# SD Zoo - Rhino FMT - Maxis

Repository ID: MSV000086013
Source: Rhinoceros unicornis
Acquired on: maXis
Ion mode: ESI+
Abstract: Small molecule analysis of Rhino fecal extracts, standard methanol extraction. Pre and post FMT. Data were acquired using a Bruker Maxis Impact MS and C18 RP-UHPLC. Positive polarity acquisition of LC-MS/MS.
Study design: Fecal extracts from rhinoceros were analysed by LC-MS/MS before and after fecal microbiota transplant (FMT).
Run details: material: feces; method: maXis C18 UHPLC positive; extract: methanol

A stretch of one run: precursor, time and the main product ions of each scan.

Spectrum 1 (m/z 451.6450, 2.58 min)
peak_mz,norm. int.
242.0661,3
210.0164,3
205.0910,15
204.0887,100
187.0593,3
177.0786,4
168.0673,8
159.0656,3
130.0497,5
97.0290,16

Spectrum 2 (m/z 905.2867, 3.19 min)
peak_mz,norm. int.
905.2863,100
903.2579,3
743.7886,2
623.3963,2
283.1056,2

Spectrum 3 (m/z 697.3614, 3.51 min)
peak_mz,norm. int.
697.3616,100
695.1515,1
404.0804,1
403.0730,2
387.0810,1
385.0627,2
373.0659,2
369.1481,1
369.0918,1
337.1020,1

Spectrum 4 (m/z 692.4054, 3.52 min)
peak_mz,norm. int.
675.3844,71
385.0648,80
373.0637,41
369.0944,53
199.0971,45
177.1126,51
155.0735,52
133.0859,100
99.0455,56
89.0593,81

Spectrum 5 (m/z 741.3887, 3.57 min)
peak_mz,norm. int.
741.3887,100
557.1674,1
416.1658,1
415.1642,4
387.0729,1
369.0714,1
263.0786,2
245.0707,1
227.0594,1
133.0887,1

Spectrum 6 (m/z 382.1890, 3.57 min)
peak_mz,norm. int.
382.1884,100
380.2292,12
380.1753,14
364.2181,19
307.2120,12
277.0930,17
263.0783,28
245.0734,21
195.1021,12
99.0429,12

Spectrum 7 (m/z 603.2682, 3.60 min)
peak_mz,norm. int.
433.1750,4
417.1688,4
416.1691,24
415.1647,100
281.0913,6
264.0818,9
263.0815,60
246.0746,6
245.0706,36
227.0584,16

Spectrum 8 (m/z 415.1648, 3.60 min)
peak_mz,norm. int.
415.1673,7
281.0878,9
264.0881,9
263.0809,99
246.0727,12
245.0703,100
227.0596,79
209.0780,10
209.0499,16
153.0224,6

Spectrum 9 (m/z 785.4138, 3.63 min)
peak_mz,norm. int.
785.4152,100
565.2039,1
459.1645,1
405.0869,1
381.1736,1
369.0651,1
249.0956,1
177.1117,1
149.0607,1
123.0463,1

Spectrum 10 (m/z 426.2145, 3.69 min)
peak_mz,norm. int.
426.2152,100
387.0767,12
385.0398,12
337.0951,13
325.0786,12
272.0550,14
251.0822,13
156.0780,31
156.0119,30
99.0444,24

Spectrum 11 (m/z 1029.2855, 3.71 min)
peak_mz,norm. int.
701.1812,11
700.1783,39
699.1750,100
389.0802,4
388.0792,19
387.0760,96
370.0688,6
369.0654,32
343.0881,3

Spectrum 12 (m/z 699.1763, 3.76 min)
peak_mz,norm. int.
699.1689,9
388.0789,20
387.0763,100
370.0734,9
369.0656,42
367.2148,13
366.1879,10
348.1808,21
343.0894,19
325.0756,11

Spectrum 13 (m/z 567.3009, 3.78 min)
peak_mz,norm. int.
567.3005,100
565.3000,7
564.7917,14
564.2930,19
393.2102,3
369.0665,4
353.1028,3
349.1823,3
133.0885,6
89.0606,5

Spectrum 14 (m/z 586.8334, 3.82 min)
peak_mz,norm. int.
564.2943,48
558.0182,35
481.2695,60
437.2359,50
393.2082,65
349.1829,42
305.1616,33
137.0608,30
133.0861,100
89.0605,100

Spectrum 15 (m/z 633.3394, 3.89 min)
peak_mz,norm. int.
633.3381,100
631.3351,6
630.8298,15
630.3295,18
333.0651,8
321.1431,5
305.1513,5
287.1421,4
133.0851,4
89.0601,5

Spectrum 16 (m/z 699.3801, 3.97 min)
peak_mz,norm. int.
699.3766,100
697.3689,6
696.8705,14
696.3691,20
525.2922,2
437.2283,2
349.1854,2
305.1601,2
177.1127,2
133.0854,5

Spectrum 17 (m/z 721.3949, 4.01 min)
peak_mz,norm. int.
721.3900,100
719.3865,6
718.8857,11
718.3814,21
569.3152,3
481.2632,2
437.2334,2
393.2087,2
133.0858,8
89.0601,3

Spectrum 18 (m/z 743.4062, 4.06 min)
peak_mz,norm. int.
743.4033,100
741.3911,6
740.8936,11
740.3932,16
437.2331,4
393.2114,3
349.1795,4
177.1102,3
133.0861,13
89.0599,6

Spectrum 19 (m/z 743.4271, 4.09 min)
peak_mz,norm. int.
740.8886,20
740.3945,38
327.1347,17
178.1174,14
177.1124,29
175.0746,14
155.0682,15
137.0619,17
133.0859,100
89.0596,52

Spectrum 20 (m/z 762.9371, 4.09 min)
peak_mz,norm. int.
481.2664,29
449.1550,24
331.1656,23
305.1564,26
177.1118,54
175.1002,20
155.0734,22
133.0863,100
131.0525,23
89.0594,58

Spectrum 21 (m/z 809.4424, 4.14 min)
peak_mz,norm. int.
809.4434,100
807.4269,6
806.9329,8
806.4319,8
569.3107,5
437.2427,7
177.1151,6
137.0595,5
133.0851,15
89.0596,9

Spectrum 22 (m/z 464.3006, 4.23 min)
peak_mz,norm. int.
464.3029,100
462.2858,15
287.0600,7
257.1305,16
244.1187,7
157.0600,10
152.0592,8
150.0935,7
133.0649,7
121.0656,8

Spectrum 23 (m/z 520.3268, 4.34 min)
peak_mz,norm. int.
520.3274,100
518.2958,3
517.3151,2
420.2703,4
402.2621,3
385.2518,3
384.2572,3
343.0914,3
161.1310,2
121.1023,3

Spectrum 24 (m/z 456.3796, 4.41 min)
peak_mz,norm. int.
456.3802,100
454.2544,7
397.3459,8
209.0773,8
199.1822,38
195.0979,8
193.0819,7
140.1477,8
114.0934,22
95.0880,10

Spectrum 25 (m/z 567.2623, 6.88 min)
peak_mz,norm. int.
567.2601,26
565.2438,100
543.2964,3
539.2579,2
537.2508,3
506.2293,3

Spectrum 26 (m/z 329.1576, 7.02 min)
peak_mz,norm. int.
310.3074,3
241.2707,4
240.2706,100
183.0620,3
139.0054,3
137.0590,5
121.0646,7
91.0549,89
80.9491,3
77.0062,4

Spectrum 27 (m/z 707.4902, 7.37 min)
peak_mz,norm. int.
707.4902,100
407.2595,3
237.1080,3
211.0964,3
195.1026,3
181.0820,4
137.0573,3
123.0438,3

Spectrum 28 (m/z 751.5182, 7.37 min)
peak_mz,norm. int.
751.5192,100
749.4103,6
351.1776,6
341.1523,5
209.0763,6
205.1236,5
193.0864,5
175.1129,5

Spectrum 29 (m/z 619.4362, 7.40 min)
peak_mz,norm. int.
619.4401,100
558.0187,27
540.0064,100
477.9911,41
475.9946,20
455.9851,17
415.9742,11
413.9768,13
393.9710,19
351.9612,10

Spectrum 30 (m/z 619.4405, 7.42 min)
peak_mz,norm. int.
619.4379,82
558.0168,34
540.0065,100
477.9894,29
475.9917,21
455.9901,15
415.9729,14
413.9766,15
393.9704,17
331.9541,7

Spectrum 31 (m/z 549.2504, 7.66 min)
peak_mz,norm. int.
549.2501,100
523.2669,5
522.2602,12
521.2555,34
493.2600,8
461.1929,5
433.2061,9
420.2377,5
255.1256,4
137.0562,4

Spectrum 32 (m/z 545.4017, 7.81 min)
peak_mz,norm. int.
545.4039,100
349.1783,3
295.1520,3
267.1218,3
207.0651,2
197.0798,3
195.1049,4
179.0677,3
151.0695,3
137.0555,4

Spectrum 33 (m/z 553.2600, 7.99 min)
peak_mz,norm. int.
553.2567,100
551.3532,6
551.2709,11
327.1440,6
309.1738,8
295.1515,7
293.1306,7
237.1086,5
179.0659,5
123.0407,12

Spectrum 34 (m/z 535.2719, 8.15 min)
peak_mz,norm. int.
535.2692,100
507.2751,3
476.2535,4
419.2132,2
279.1200,2
211.0907,2
197.0795,3
137.0575,5
123.0420,3
109.1015,3

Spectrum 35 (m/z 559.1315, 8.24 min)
peak_mz,norm. int.
559.1320,100
311.1468,7
301.2084,8
255.1193,7
237.1110,16
223.0948,11
211.0968,9
197.0809,9
181.0824,16
123.0421,20

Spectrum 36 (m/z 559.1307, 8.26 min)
peak_mz,norm. int.
559.1302,100
313.1639,4
311.1459,4
251.1256,4
237.1096,8
197.0774,5
195.0992,6
181.0856,13
137.0580,5
123.0438,13

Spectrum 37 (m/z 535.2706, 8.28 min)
peak_mz,norm. int.
535.2709,100
509.2848,6
508.2730,4
508.2457,4
507.2751,14
449.2304,4
447.2214,5
436.2632,3
435.2525,7
355.0671,3

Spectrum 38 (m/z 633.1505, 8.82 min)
peak_mz,norm. int.
633.1505,100
631.3317,7
329.2414,8
329.1609,12
295.1525,8
237.1122,12
209.0798,5
181.0829,6
137.0571,6
123.0430,11

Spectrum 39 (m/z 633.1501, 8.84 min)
peak_mz,norm. int.
633.1494,100
329.2446,10
329.1585,8
311.1455,5
255.1209,5
253.1424,5
237.1131,6
181.0829,8
137.0579,10
123.0421,13

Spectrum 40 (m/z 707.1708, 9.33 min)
peak_mz,norm. int.
707.1678,100
385.1835,3
355.0670,4
329.1555,5
237.1135,6
223.0949,3
197.0786,6
193.0830,4
181.0828,5
123.0433,4

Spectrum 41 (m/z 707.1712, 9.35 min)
peak_mz,norm. int.
707.1683,100
329.1574,8
325.1653,6
311.1473,6
307.1511,6
295.1509,8
237.1098,6
209.0793,5
181.0824,13
123.0424,10

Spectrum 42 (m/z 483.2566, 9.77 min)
peak_mz,norm. int.
295.1512,61
277.1430,27
237.1100,100
209.0810,28
195.0989,37
193.0852,28
181.0847,48
179.0690,26
123.0417,63
121.0630,34

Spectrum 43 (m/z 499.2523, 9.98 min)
peak_mz,norm. int.
295.1507,46
251.1251,48
237.1098,100
235.1290,44
195.0986,74
193.0825,38
181.0842,75
179.0697,34
137.0563,39
123.0415,89

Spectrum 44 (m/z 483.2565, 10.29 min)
peak_mz,norm. int.
483.2555,39
481.2394,30
295.1530,47
237.1101,100
223.0946,43
209.0794,29
195.0992,41
181.0833,39
179.0684,39
123.0424,67

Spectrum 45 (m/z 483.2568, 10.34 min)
peak_mz,norm. int.
295.1511,49
237.1094,100
235.1294,27
221.1165,27
209.0788,33
195.0994,44
193.0850,35
181.0836,68
179.0678,40
123.0431,66

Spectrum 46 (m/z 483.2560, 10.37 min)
peak_mz,norm. int.
483.2581,35
295.1533,52
237.1105,100
235.1295,27
223.0941,37
195.1010,41
181.0839,50
179.0686,36
137.0573,33
123.0414,67

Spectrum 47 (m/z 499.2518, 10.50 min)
peak_mz,norm. int.
295.1519,36
255.1194,41
251.1261,40
237.1088,100
235.1302,31
195.0986,43
181.0859,66
179.0686,35
137.0572,40
123.0417,74

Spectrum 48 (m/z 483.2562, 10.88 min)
peak_mz,norm. int.
483.2626,38
481.2418,30
295.1523,57
251.1255,30
237.1095,100
223.0961,29
195.0992,50
181.0834,38
179.0689,32
123.0419,61

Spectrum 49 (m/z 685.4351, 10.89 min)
peak_mz,norm. int.
685.4363,100
381.1909,3
369.1876,3
329.1544,3
311.1459,3
237.1069,3
226.9531,3
195.0979,3
137.0560,3
123.0413,7

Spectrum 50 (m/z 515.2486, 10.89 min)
peak_mz,norm. int.
325.1575,28
311.1496,29
237.1100,78
223.0936,28
197.0788,54
195.0996,35
193.0818,38
181.0851,49
137.0567,38
123.0417,100

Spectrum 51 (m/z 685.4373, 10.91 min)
peak_mz,norm. int.
685.4356,100
385.1829,2
369.1877,2
311.1473,2
255.1203,4
237.1101,3
226.9511,3
197.0772,3
195.0992,3
123.0417,5

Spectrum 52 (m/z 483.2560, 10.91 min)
peak_mz,norm. int.
483.2500,36
481.2450,32
295.1495,56
251.1269,31
237.1104,100
235.1309,47
195.0995,70
181.0833,51
179.0704,39
123.0418,60

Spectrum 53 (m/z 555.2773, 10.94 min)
peak_mz,norm. int.
553.3000,40
311.1459,39
309.1709,45
295.1531,41
237.1097,100
195.0994,51
193.0820,41
181.0835,61
137.0554,45
123.0416,95

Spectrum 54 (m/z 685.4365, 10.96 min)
peak_mz,norm. int.
685.4360,100
385.1836,1
295.1530,1
237.1101,2
226.9537,2
209.0811,2
195.1000,1
181.0834,2
137.0570,2
123.0426,2

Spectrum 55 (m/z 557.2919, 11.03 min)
peak_mz,norm. int.
311.1477,39
295.1514,56
251.1266,35
237.1099,73
216.9246,42
197.0773,36
195.0993,57
181.0843,70
137.0566,57
123.0415,100

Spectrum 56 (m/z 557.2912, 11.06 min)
peak_mz,norm. int.
557.2977,43
295.1515,61
237.1086,95
223.0947,49
209.0772,46
197.0782,56
195.1002,50
181.0849,75
137.0576,70
123.0426,100

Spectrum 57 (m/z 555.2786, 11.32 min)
peak_mz,norm. int.
311.1486,46
295.1507,57
251.1242,52
237.1105,100
223.0943,42
197.0792,49
195.0995,66
181.0843,65
179.0682,39
123.0422,93

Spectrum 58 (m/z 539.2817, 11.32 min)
peak_mz,norm. int.
299.3076,21
295.1510,18
283.2839,22
282.2795,100
281.2941,14
251.1270,16
237.1102,31
195.0997,16
181.0840,19
123.0422,20

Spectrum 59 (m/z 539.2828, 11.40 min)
peak_mz,norm. int.
539.2872,28
295.1509,45
282.2792,100
251.1271,27
237.1117,66
195.0967,32
193.0848,31
181.0840,45
179.0690,23
123.0419,52

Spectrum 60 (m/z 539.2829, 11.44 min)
peak_mz,norm. int.
539.2859,34
351.1777,31
295.1503,46
282.2815,100
237.1093,74
235.1319,37
181.0853,53
179.0679,32
137.0576,31
123.0419,71

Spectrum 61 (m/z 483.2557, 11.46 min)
peak_mz,norm. int.
483.2577,30
295.1508,47
237.1097,100
235.1309,24
209.0803,32
195.0997,37
181.0827,54
179.0665,27
137.0573,25
123.0417,70

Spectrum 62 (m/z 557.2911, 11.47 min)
peak_mz,norm. int.
557.2918,44
555.2773,52
311.1482,54
295.1507,93
255.1220,57
237.1094,100
195.0985,60
181.0840,94
158.9653,42
123.0420,97

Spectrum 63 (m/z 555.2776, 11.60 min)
peak_mz,norm. int.
295.1521,61
251.1261,83
237.1094,100
209.0784,42
197.0793,43
195.0997,75
193.0836,59
181.0838,89
158.9648,55
123.0420,75

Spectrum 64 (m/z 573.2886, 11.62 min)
peak_mz,norm. int.
573.2824,38
329.1589,41
255.1199,60
237.1108,80
211.0934,35
197.0793,37
195.0999,42
181.0831,62
137.0578,45
123.0421,100

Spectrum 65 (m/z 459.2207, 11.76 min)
peak_mz,norm. int.
269.1374,43
255.1209,43
197.0764,35
195.0990,23
193.0828,20
191.0299,24
183.0644,32
181.0840,37
137.0574,52
123.0423,100

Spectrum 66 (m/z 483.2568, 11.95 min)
peak_mz,norm. int.
483.2579,41
295.1502,72
237.1098,100
235.1321,39
209.0793,43
195.0995,54
193.0851,34
181.0832,51
179.0689,43
123.0422,88

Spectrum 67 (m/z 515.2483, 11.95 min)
peak_mz,norm. int.
255.1207,61
251.1257,31
237.1105,69
223.0943,29
211.0966,30
197.0789,51
195.0986,33
181.0835,65
137.0571,54
123.0427,100

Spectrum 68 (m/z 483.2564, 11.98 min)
peak_mz,norm. int.
483.2572,28
481.2384,30
295.1525,61
237.1105,100
235.1305,43
197.0792,35
195.0999,55
193.0837,28
181.0841,56
123.0417,58

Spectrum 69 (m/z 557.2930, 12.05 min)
peak_mz,norm. int.
557.2938,51
311.1476,63
295.1497,75
237.1089,96
197.0787,53
195.0975,74
193.0838,64
181.0844,87
158.9633,52
123.0416,100

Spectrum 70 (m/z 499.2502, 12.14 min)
peak_mz,norm. int.
497.2721,10
309.1725,8
237.1099,26
226.9524,50
184.8877,14
181.0843,8
158.9644,100
137.0584,15
123.0432,8
90.9771,43
